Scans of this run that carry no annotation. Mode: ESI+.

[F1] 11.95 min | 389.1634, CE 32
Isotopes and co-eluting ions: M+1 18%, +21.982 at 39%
INTENSE (above 30% of base peak): 56.9648,237.1170,265.1121,283.1288,301.1502,327.1646,345.1755,357.1966,371.1369,375.1814

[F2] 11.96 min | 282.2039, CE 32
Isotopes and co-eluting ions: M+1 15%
INTENSE (above 30% of base peak): 250.1779,282.2041

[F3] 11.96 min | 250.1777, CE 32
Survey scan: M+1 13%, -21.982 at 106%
INTENSE (above 30% of base peak): 250.1779
FAINT (below 5%): 94.9107

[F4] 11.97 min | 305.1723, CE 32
INTENSE (above 30% of base peak): 202.8728,218.8687,220.8844
MODERATE (5-30%): 51.9401,67.9345,201.8645,203.8791,219.8729,234.8979,290.9622

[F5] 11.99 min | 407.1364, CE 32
INTENSE (above 30% of base peak): 371.1299,375.2035,389.1405,407.1355
MODERATE (5-30%): 247.0410,279.0669,315.0997,351.1263,357.1903,393.2089

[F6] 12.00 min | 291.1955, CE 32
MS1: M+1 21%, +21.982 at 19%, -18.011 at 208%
INTENSE (above 30% of base peak): 105.0700,119.0858,133.1013,245.1900,247.2059,263.2004,273.1844,291.1996
MODERATE (5-30%): 147.0817,161.0977

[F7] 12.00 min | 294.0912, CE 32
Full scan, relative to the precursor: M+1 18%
INTENSE (above 30% of base peak): 55.9347,72.9373,144.9602,190.9796,206.0040,223.0068,236.8796,248.0706,248.9029,279.9189

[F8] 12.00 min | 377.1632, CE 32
INTENSE (above 30% of base peak): 247.1012,269.1120,345.1371,359.2170,363.1475
MODERATE (5-30%): 56.9651,237.0440,265.1118,279.0891

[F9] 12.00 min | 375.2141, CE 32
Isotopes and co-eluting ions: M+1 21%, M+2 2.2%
INTENSE (above 30% of base peak): 375.2143
FAINT (below 5%): 357.2014

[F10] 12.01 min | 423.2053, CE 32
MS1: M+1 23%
INTENSE (above 30% of base peak): 391.1792
MODERATE (5-30%): 303.1633,321.1758,355.1587,373.1688,409.1901

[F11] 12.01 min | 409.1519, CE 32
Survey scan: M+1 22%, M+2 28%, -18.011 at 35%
INTENSE (above 30% of base peak): 185.0114,391.1648
MODERATE (5-30%): 131.0003,140.9849,203.0224,209.0107,265.0707,319.1182,373.1634,377.1979

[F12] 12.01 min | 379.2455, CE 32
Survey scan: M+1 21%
INTENSE (above 30% of base peak): 379.2501
MODERATE (5-30%): 361.1793,361.2512,377.1898
FAINT (below 5%): 135.0047,199.0367,269.1166,295.1352,347.1625,359.1800

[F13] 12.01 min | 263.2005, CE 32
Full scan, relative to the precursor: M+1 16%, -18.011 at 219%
INTENSE (above 30% of base peak): 263.2031
MODERATE (5-30%): 57.0701,91.0544,93.0702,105.0699,119.0856,133.1011,147.1173,203.1797,245.1905

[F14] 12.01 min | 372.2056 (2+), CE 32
INTENSE (above 30% of base peak): 354.1940,391.1787
MODERATE (5-30%): 263.2004,303.1667,317.2097,355.1604,358.1928,390.1632,392.1823,409.1927

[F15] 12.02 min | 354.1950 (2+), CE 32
INTENSE (above 30% of base peak): 263.2011,373.1686,391.1761
MODERATE (5-30%): 67.0542,299.2003,303.1617,317.2057,321.1745,392.1833,409.1890

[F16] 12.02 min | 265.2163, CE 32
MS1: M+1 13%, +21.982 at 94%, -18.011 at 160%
INTENSE (above 30% of base peak): 67.0543,81.0699,93.0704,95.0854,107.0856,121.1012,149.0969,163.1120,201.0430,265.2182

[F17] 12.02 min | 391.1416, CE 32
INTENSE (above 30% of base peak): 303.1642,355.1589,373.1683
MODERATE (5-30%): 149.0236,165.0215,183.0322,221.0471,239.0604,321.1751,377.1925

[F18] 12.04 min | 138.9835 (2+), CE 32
INTENSE (above 30% of base peak): 57.1299,237.2978

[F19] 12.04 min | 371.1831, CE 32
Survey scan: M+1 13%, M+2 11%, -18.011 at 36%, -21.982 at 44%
INTENSE (above 30% of base peak): 371.1799
FAINT (below 5%): 80.9476,170.7957,218.8674,304.9387,322.9497,353.1717

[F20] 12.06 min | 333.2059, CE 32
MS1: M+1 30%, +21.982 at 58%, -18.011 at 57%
INTENSE (above 30% of base peak): 297.1843,315.1957
MODERATE (5-30%): 157.1008,159.0807,185.0974,213.1271,217.1229,218.8670,231.1374,279.1725

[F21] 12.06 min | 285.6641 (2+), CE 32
INTENSE (above 30% of base peak): 84.9598,130.0861,257.8779,271.1250,271.8860,289.1241
MODERATE (5-30%): 99.0439,162.1136,234.1526,258.8769

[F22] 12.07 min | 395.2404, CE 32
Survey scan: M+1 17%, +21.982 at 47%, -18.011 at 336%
INTENSE (above 30% of base peak): 395.2424
FAINT (below 5%): 50.0204,267.9137,313.4568

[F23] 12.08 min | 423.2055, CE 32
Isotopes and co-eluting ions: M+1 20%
INTENSE (above 30% of base peak): 223.1015,329.1410,347.1537,391.1801,409.1899
MODERATE (5-30%): 56.9649,205.0899,303.1617,373.1692,423.2094

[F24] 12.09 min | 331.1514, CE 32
INTENSE (above 30% of base peak): 313.1799
MODERATE (5-30%): 84.9595,98.9844,147.0810,159.0818,169.1007,171.0833,237.1278,277.1565,295.1720

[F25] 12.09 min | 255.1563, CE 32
INTENSE (above 30% of base peak): 84.9598,139.0727,196.9192,213.0081,222.9945,240.9366
MODERATE (5-30%): 208.9785,226.9883,240.9995,241.0422

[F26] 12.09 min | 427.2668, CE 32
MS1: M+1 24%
INTENSE (above 30% of base peak): 427.2718
MODERATE (5-30%): 231.0324,269.0528,302.7686,321.6984,391.1648,395.1644
FAINT (below 5%): 357.4181

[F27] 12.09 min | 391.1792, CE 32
INTENSE (above 30% of base peak): 149.0234
MODERATE (5-30%): 71.0857,167.0335,277.0964,303.1646,373.1670
FAINT (below 5%): 217.8015,223.1048,320.6606

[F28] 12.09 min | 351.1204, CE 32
INTENSE (above 30% of base peak): 202.8721,218.8682,220.8821,304.9443,319.2300,322.9595,336.9352,351.1219
MODERATE (5-30%): 258.8636,301.2163

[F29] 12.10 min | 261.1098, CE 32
INTENSE (above 30% of base peak): 84.9600,135.0120,145.1017,153.0238,169.9253,201.0454,204.9381,214.9611,247.0509
MODERATE (5-30%): 186.9299

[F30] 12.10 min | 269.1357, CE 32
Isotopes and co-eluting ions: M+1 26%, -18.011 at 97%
INTENSE (above 30% of base peak): 84.9598,171.1400,173.0493,175.0447,193.0557,204.8899,210.9353,222.9014,237.0792,269.1336

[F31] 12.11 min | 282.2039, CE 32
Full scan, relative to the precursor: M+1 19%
INTENSE (above 30% of base peak): 250.1779,282.2048

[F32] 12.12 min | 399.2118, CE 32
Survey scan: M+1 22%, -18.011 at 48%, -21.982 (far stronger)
INTENSE (above 30% of base peak): 381.2014,399.2123
MODERATE (5-30%): 299.1234,363.1906
FAINT (below 5%): 341.2072,359.2202

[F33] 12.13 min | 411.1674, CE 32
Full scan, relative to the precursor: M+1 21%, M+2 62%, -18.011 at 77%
INTENSE (above 30% of base peak): 393.1698
MODERATE (5-30%): 170.9962,174.9900,185.0124,189.0048,249.0430,321.1353,357.1762,361.2066,375.1820

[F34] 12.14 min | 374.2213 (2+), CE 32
INTENSE (above 30% of base peak): 393.1945
MODERATE (5-30%): 81.0701,95.0859,265.2144,301.2165,319.2269,356.2079,357.1755,394.1960,411.2051

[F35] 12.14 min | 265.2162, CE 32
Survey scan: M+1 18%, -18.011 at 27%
INTENSE (above 30% of base peak): 67.0545,81.0700,95.0856,109.1013,123.1171
MODERATE (5-30%): 93.0699,121.1012,135.1174,137.1326,159.1174

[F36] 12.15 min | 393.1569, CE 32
INTENSE (above 30% of base peak): 375.1845
MODERATE (5-30%): 189.0059,223.0634,241.0733,267.0923,303.1645,305.1841,321.1317,357.1736,379.2093

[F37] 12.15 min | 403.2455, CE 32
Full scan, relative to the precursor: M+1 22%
INTENSE (above 30% of base peak): 403.2498
MODERATE (5-30%): 371.1482
FAINT (below 5%): 201.1504,389.1591

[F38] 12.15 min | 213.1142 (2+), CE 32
INTENSE (above 30% of base peak): 88.0756,183.9128,198.9893,213.1142
MODERATE (5-30%): 84.9595,134.9752,159.0129,168.9754,180.9811,201.9238

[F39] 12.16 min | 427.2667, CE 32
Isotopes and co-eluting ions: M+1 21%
INTENSE (above 30% of base peak): 427.2673
FAINT (below 5%): 96.1158,203.0207,377.1712,391.1494,395.1703,409.2142,413.1812

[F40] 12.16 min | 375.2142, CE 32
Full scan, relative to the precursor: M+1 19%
INTENSE (above 30% of base peak): 375.2143
FAINT (below 5%): 357.2032

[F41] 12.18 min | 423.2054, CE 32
INTENSE (above 30% of base peak): 373.1685,391.1791,409.1896
MODERATE (5-30%): 165.0224,183.0330,239.0578,265.0661,303.1639,321.1758,355.1584

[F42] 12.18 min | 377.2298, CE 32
INTENSE (above 30% of base peak): 359.2137

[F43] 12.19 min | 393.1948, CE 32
INTENSE (above 30% of base peak): 132.9958,187.0061,205.0169,211.0050,267.0688,361.1760,375.1786,379.1871
MODERATE (5-30%): 142.9791,185.9980

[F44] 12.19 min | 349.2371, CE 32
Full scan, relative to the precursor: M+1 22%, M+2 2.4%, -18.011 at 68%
INTENSE (above 30% of base peak): 85.0284,245.1893,271.2068,281.1903,299.2005,317.2109,331.2264,349.2422
MODERATE (5-30%): 257.1910,289.2161

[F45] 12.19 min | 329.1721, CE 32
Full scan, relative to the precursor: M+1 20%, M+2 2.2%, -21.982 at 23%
INTENSE (above 30% of base peak): 329.1721
FAINT (below 5%): 311.1625

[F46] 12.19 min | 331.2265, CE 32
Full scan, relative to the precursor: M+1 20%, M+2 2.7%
INTENSE (above 30% of base peak): 299.2004,331.2315
MODERATE (5-30%): 85.0285,147.0806,169.1011,171.1164,227.1800,245.1903,271.2069,281.1898

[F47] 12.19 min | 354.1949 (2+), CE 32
INTENSE (above 30% of base peak): 303.1633,321.1743,373.1692,391.1790
MODERATE (5-30%): 263.2004,304.1675,329.1836,347.1919,354.1925,374.1724

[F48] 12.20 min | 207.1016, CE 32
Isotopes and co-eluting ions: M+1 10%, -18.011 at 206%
INTENSE (above 30% of base peak): 107.0492,161.0962,171.0808,189.0913
MODERATE (5-30%): 95.0492,119.0857,123.0442,143.0857,145.0653,147.0807

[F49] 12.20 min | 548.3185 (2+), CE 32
INTENSE (above 30% of base peak): 303.1635,321.1730,354.1959,354.6974,373.1688,391.1800,725.3916
MODERATE (5-30%): 299.2020,317.2115,743.4044

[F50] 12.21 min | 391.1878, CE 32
INTENSE (above 30% of base peak): 303.1632,373.1687
MODERATE (5-30%): 165.0221,183.0323,185.0115,221.0472,265.0685,321.1771,355.1579,377.1893

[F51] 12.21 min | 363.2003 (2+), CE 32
INTENSE (above 30% of base peak): 303.1633,321.1730,373.1690,391.1783
MODERATE (5-30%): 245.1912,263.2008,299.2008,347.1882,354.1942,374.1758

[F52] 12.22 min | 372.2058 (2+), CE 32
INTENSE (above 30% of base peak): 303.1627,321.1729,354.1939,391.1788
MODERATE (5-30%): 245.1905,263.1995,299.1995,347.1887,354.6961,358.1939

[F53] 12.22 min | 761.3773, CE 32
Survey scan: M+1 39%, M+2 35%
INTENSE (above 30% of base peak): 185.0108,391.1413,409.1519
MODERATE (5-30%): 203.0206,265.0740,319.1215,321.1368,373.1324,389.1403,390.1434

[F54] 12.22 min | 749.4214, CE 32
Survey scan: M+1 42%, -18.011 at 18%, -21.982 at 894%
INTENSE (above 30% of base peak): 379.1856,397.1965
MODERATE (5-30%): 361.1750
FAINT (below 5%): 339.1946

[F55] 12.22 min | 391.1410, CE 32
INTENSE (above 30% of base peak): 265.0688,303.1635,373.1687
MODERATE (5-30%): 165.0220,183.0342,185.0128,221.0480,321.1757,355.1589,377.1935

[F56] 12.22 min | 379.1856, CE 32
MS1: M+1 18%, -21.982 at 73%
INTENSE (above 30% of base peak): 361.1740,377.1902
MODERATE (5-30%): 135.0033,269.1139,359.1747
FAINT (below 5%): 161.0197,199.0349,201.0510,271.1304,295.1306

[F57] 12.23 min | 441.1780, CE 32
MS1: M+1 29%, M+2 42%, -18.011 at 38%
INTENSE (above 30% of base peak): 185.0110,203.0207,265.0736,391.1413
MODERATE (5-30%): 131.0006,209.0097,319.1210,321.1376,373.1339,409.1561

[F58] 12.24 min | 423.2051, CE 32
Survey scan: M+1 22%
INTENSE (above 30% of base peak): 373.1685,391.1789,409.1894
MODERATE (5-30%): 165.0218,183.0334,221.0474,265.0652,303.1636,321.1769,355.1599

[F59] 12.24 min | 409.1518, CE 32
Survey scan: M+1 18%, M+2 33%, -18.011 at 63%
INTENSE (above 30% of base peak): 185.0112,265.0731,373.1668,391.1713
MODERATE (5-30%): 131.0006,203.0217,209.0110,303.1645,347.1216,377.2134

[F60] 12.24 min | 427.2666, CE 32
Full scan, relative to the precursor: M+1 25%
INTENSE (above 30% of base peak): 427.2666
FAINT (below 5%): 395.1740

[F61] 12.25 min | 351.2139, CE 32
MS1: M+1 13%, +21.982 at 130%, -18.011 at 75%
INTENSE (above 30% of base peak): 351.2147
MODERATE (5-30%): 202.8711,218.8693,220.8822,304.9428,315.1533,322.9572,333.1741,336.9363
FAINT (below 5%): 201.8666

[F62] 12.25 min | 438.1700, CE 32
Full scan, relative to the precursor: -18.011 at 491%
INTENSE (above 30% of base peak): 370.1356,388.1431,392.1844
MODERATE (5-30%): 203.8821,217.1019,276.7910,302.7902,374.1788,406.1506,410.1954

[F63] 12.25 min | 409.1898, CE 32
INTENSE (above 30% of base peak): 185.0100,347.1296,373.1656,391.1678,409.1859
MODERATE (5-30%): 131.0000,203.0232,265.0703,319.1210,333.1914

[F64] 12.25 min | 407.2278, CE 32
INTENSE (above 30% of base peak): 357.1888,371.1273,375.1993,389.1396,393.1995
MODERATE (5-30%): 279.0723

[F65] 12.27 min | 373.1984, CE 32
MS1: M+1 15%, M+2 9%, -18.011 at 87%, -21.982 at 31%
INTENSE (above 30% of base peak): 303.1637,327.1839,355.1794
MODERATE (5-30%): 85.9108,229.0813

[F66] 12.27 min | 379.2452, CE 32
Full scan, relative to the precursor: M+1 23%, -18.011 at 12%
INTENSE (above 30% of base peak): 379.2501
MODERATE (5-30%): 361.1697,361.2403
FAINT (below 5%): 56.9642,164.9415,199.0639,200.8660,337.7675,347.1434,377.1878

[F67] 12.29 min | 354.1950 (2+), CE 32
INTENSE (above 30% of base peak): 91.0552,123.9908,207.8652,356.3049,699.1195

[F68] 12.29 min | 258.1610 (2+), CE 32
INTENSE (above 30% of base peak): 84.9598,85.0285,88.0390,121.0653,141.5893,148.5968,162.1130,212.9454,227.4529,243.9359

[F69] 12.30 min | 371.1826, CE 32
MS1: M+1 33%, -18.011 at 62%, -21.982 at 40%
INTENSE (above 30% of base peak): 371.1795
MODERATE (5-30%): 353.1581
FAINT (below 5%): 80.9478,202.8731,216.2386,218.8678,220.8831,304.9446,322.9494,335.3908

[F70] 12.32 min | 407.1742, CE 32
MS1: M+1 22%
INTENSE (above 30% of base peak): 345.1737
MODERATE (5-30%): 165.0224,183.0331,363.1847,407.1724

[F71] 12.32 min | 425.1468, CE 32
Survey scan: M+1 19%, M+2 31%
INTENSE (above 30% of base peak): 181.0160,185.0112,203.0217,237.0787,363.1475
MODERATE (5-30%): 131.0001,199.0276,307.0810,345.1734,393.1897

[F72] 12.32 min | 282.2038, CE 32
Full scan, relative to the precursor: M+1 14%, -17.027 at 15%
INTENSE (above 30% of base peak): 250.1780,282.2055

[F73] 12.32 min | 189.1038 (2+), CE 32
INTENSE (above 30% of base peak): 84.9598,124.9292,142.9396
MODERATE (5-30%): 81.0700,133.0648,143.0863,161.0122,161.0958,173.0909,182.0962

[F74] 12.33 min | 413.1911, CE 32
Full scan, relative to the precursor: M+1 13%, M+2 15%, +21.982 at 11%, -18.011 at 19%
INTENSE (above 30% of base peak): 351.1917,413.1880
MODERATE (5-30%): 77.9689,116.9921,172.0469,301.1411,329.2095,369.1984,395.1778
FAINT (below 5%): 189.0147

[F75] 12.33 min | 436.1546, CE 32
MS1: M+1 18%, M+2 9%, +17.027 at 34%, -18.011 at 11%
INTENSE (above 30% of base peak): 55.9347,304.1104,360.1376
MODERATE (5-30%): 72.9371,165.9716,199.0046,331.1023,352.1931,392.1703,422.1440

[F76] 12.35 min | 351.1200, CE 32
INTENSE (above 30% of base peak): 139.0158,272.9821,274.9791
MODERATE (5-30%): 196.9748,202.8742,215.0230,218.8679,304.9425,333.2070,351.1186

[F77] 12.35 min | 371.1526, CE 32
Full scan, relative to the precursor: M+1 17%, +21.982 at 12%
INTENSE (above 30% of base peak): 202.8744,218.8692,265.0760,304.9395,322.9526,353.1551
MODERATE (5-30%): 81.0694,310.9244

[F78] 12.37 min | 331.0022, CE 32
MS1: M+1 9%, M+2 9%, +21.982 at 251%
INTENSE (above 30% of base peak): 98.9842
MODERATE (5-30%): 174.9922,176.9892

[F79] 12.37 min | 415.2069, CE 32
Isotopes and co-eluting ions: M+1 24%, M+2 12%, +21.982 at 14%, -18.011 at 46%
INTENSE (above 30% of base peak): 353.2070,415.2057
MODERATE (5-30%): 331.2231,397.1909
FAINT (below 5%): 62.9818,174.8603,371.2157,379.1854,401.1634

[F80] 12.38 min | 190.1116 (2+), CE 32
INTENSE (above 30% of base peak): 84.9599,143.9728,145.1022,158.0130,176.0246
MODERATE (5-30%): 125.9622,126.9257,148.0845,161.9834,174.0991

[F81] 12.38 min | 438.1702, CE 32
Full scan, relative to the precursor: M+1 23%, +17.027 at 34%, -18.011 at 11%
INTENSE (above 30% of base peak): 85.0285,335.0609,362.1509,388.1373,393.1968,406.1624,424.1755
MODERATE (5-30%): 259.0661,318.1407,405.2726

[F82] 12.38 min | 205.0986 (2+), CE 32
INTENSE (above 30% of base peak): 107.0493,121.0652,121.1010,145.1012,159.1174,177.9569,187.1122,190.9970,191.9721
MODERATE (5-30%): 131.0858

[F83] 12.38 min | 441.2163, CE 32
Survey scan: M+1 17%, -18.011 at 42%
INTENSE (above 30% of base peak): 347.2064,373.1472,391.1587,409.1772
MODERATE (5-30%): 319.1331,347.1209,365.1475,395.2081,427.1881,441.2148

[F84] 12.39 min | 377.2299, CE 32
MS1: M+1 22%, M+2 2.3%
INTENSE (above 30% of base peak): 377.2298
FAINT (below 5%): 359.2188

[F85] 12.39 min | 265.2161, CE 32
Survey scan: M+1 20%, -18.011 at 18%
INTENSE (above 30% of base peak): 67.0544,81.0700,95.0856,109.1014,121.1014,123.1171
MODERATE (5-30%): 93.0701,107.0858,135.1168,137.1327

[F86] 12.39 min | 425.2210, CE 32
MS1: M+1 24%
INTENSE (above 30% of base peak): 375.1850,393.1955,411.2056
MODERATE (5-30%): 267.0914,305.1833,331.1563,357.1744
FAINT (below 5%): 223.0620,249.0809

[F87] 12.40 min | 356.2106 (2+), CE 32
INTENSE (above 30% of base peak): 305.1789,375.1843,393.1949
MODERATE (5-30%): 67.0545,81.0700,95.0856,265.2167,301.2161,376.1873,394.1976

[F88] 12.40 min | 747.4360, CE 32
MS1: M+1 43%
INTENSE (above 30% of base peak): 375.1847,393.1952,411.2056
MODERATE (5-30%): 267.0908,305.1855,331.1572,357.1738,729.4236,747.4365
FAINT (below 5%): 349.1688

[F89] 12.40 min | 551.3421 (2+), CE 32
INTENSE (above 30% of base peak): 301.2151,356.2107,375.1837,393.1948
MODERATE (5-30%): 265.2168,319.2280,356.7130,411.2055,711.4146,729.4196

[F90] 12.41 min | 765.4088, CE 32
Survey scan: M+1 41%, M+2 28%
INTENSE (above 30% of base peak): 393.1575,411.1680
MODERATE (5-30%): 185.0114,223.0657,321.1367,349.1312,374.1498,375.1472,391.1572,392.1600

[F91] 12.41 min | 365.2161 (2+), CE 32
INTENSE (above 30% of base peak): 301.2152,375.1848,393.1944
MODERATE (5-30%): 81.0701,95.0857,265.2156,305.1806,333.2463,356.2121,394.1982

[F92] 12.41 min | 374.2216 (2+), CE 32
INTENSE (above 30% of base peak): 393.1943
MODERATE (5-30%): 81.0694,265.2164,301.2160,305.1811,319.2263,356.2130,357.1736,394.1994,411.2074

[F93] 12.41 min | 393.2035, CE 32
INTENSE (above 30% of base peak): 375.1846
MODERATE (5-30%): 223.0636,241.0751,249.0809,267.0918,285.1005,303.1653,305.1837,357.1735,379.2074

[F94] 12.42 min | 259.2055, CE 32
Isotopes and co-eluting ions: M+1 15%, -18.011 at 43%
INTENSE (above 30% of base peak): 105.0700,117.0701,131.0858,143.0858,145.1015,157.1017,161.0968,161.1329,171.1164,241.2007

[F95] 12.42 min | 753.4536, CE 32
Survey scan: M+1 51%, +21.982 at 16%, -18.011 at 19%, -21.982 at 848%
INTENSE (above 30% of base peak): 381.2019,399.2127
MODERATE (5-30%): 363.1928

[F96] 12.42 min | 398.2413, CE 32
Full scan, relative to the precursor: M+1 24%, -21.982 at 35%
INTENSE (above 30% of base peak): 398.2414
FAINT (below 5%): 397.9924,398.4318,398.4854

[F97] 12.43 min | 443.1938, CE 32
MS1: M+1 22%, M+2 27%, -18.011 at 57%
INTENSE (above 30% of base peak): 393.1570,411.1705
MODERATE (5-30%): 174.9905,185.0120,189.0064,203.0220,223.0633,321.1366,349.1297,375.1474

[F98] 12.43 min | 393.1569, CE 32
INTENSE (above 30% of base peak): 375.1846
MODERATE (5-30%): 223.0639,241.0757,249.0802,267.0909,285.1040,305.1840,357.1739,376.2609,379.2062

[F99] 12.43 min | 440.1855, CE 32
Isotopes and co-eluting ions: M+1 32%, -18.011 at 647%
INTENSE (above 30% of base peak): 320.1441,372.1479,376.1891,390.1579,394.1982,408.1667,412.2085
MODERATE (5-30%): 294.0563,318.1305,346.1368

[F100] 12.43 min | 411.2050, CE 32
INTENSE (above 30% of base peak): 375.1852,393.1882,411.2003
MODERATE (5-30%): 185.0124,189.0059,267.0962,321.1364,331.1581,357.1731,379.2083

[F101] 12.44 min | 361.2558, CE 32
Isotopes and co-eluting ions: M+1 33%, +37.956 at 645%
INTENSE (above 30% of base peak): 343.2460,361.2586
MODERATE (5-30%): 325.2336
FAINT (below 5%): 98.9844,299.2151

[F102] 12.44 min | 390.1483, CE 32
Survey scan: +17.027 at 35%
INTENSE (above 30% of base peak): 318.1281,372.1468,390.1476
MODERATE (5-30%): 55.9346,72.9372,137.9751,165.9719,268.0347,358.1951,376.1888

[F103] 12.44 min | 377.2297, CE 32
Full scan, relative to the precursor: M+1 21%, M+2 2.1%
INTENSE (above 30% of base peak): 377.2329
FAINT (below 5%): 51.3241,97.4160,303.1880

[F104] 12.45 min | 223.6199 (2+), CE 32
INTENSE (above 30% of base peak): 207.6069,216.6122
MODERATE (5-30%): 207.0327,208.1083,217.1138,223.6199,226.0432

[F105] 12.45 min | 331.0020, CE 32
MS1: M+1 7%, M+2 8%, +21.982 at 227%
INTENSE (above 30% of base peak): 98.9843
MODERATE (5-30%): 174.9919,176.9896,312.1653,313.1798

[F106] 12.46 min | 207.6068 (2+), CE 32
INTENSE (above 30% of base peak): 84.9598,128.9558,146.9673,146.9958,157.9658,175.9846,178.9575,192.9702,193.9738,207.6069

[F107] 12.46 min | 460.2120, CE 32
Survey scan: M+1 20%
INTENSE (above 30% of base peak): 414.2065,432.2173
MODERATE (5-30%): 460.2070

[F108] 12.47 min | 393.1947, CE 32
INTENSE (above 30% of base peak): 376.2596
MODERATE (5-30%): 267.0901,302.1840,305.1776,321.1451,349.1437,357.1693,375.1824,379.2229
FAINT (below 5%): 209.1275

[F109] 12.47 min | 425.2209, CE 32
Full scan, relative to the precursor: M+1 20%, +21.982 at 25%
INTENSE (above 30% of base peak): 349.1462,375.1783,393.1937,411.2033
MODERATE (5-30%): 267.0919,305.1820,331.1420,357.1638,425.2217
FAINT (below 5%): 241.0747

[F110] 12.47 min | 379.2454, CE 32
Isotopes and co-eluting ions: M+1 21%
INTENSE (above 30% of base peak): 379.2455
MODERATE (5-30%): 361.2349

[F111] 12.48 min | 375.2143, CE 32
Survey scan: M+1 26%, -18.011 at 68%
INTENSE (above 30% of base peak): 375.2170
FAINT (below 5%): 222.2400,281.1031,304.2379,331.1385,345.1544,355.1464,357.1446,357.2108

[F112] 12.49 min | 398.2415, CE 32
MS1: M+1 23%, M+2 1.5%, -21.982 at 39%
INTENSE (above 30% of base peak): 398.2416

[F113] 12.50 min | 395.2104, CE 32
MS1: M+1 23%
INTENSE (above 30% of base peak): 333.1735,351.1855,395.2130
MODERATE (5-30%): 315.1638,341.1797,359.1888,377.1982
FAINT (below 5%): 189.0044

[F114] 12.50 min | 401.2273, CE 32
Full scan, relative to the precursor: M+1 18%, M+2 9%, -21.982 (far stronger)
INTENSE (above 30% of base peak): 401.2277
FAINT (below 5%): 339.1940,357.2001,365.2071,383.2135

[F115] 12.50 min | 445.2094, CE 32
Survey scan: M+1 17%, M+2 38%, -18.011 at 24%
INTENSE (above 30% of base peak): 323.1517
MODERATE (5-30%): 170.9962,185.0110,189.0052,225.0431,321.1374,351.1454,395.1731,413.1808,445.2123

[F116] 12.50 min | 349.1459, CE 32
INTENSE (above 30% of base peak): 139.0157,272.9811
MODERATE (5-30%): 72.9375,189.0378,281.1004,283.1137,317.1995,331.1365,335.2064,347.1303

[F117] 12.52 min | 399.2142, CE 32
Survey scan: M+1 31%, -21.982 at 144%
INTENSE (above 30% of base peak): 381.2021
MODERATE (5-30%): 111.0432,288.0305

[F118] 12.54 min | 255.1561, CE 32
INTENSE (above 30% of base peak): 84.9597,208.9792,213.0122,222.9949,255.1585
MODERATE (5-30%): 98.9841,139.0729,199.0956,240.9377,241.0021

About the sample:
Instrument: Thermo Q Exactive HF-X Orbitrap
Preparation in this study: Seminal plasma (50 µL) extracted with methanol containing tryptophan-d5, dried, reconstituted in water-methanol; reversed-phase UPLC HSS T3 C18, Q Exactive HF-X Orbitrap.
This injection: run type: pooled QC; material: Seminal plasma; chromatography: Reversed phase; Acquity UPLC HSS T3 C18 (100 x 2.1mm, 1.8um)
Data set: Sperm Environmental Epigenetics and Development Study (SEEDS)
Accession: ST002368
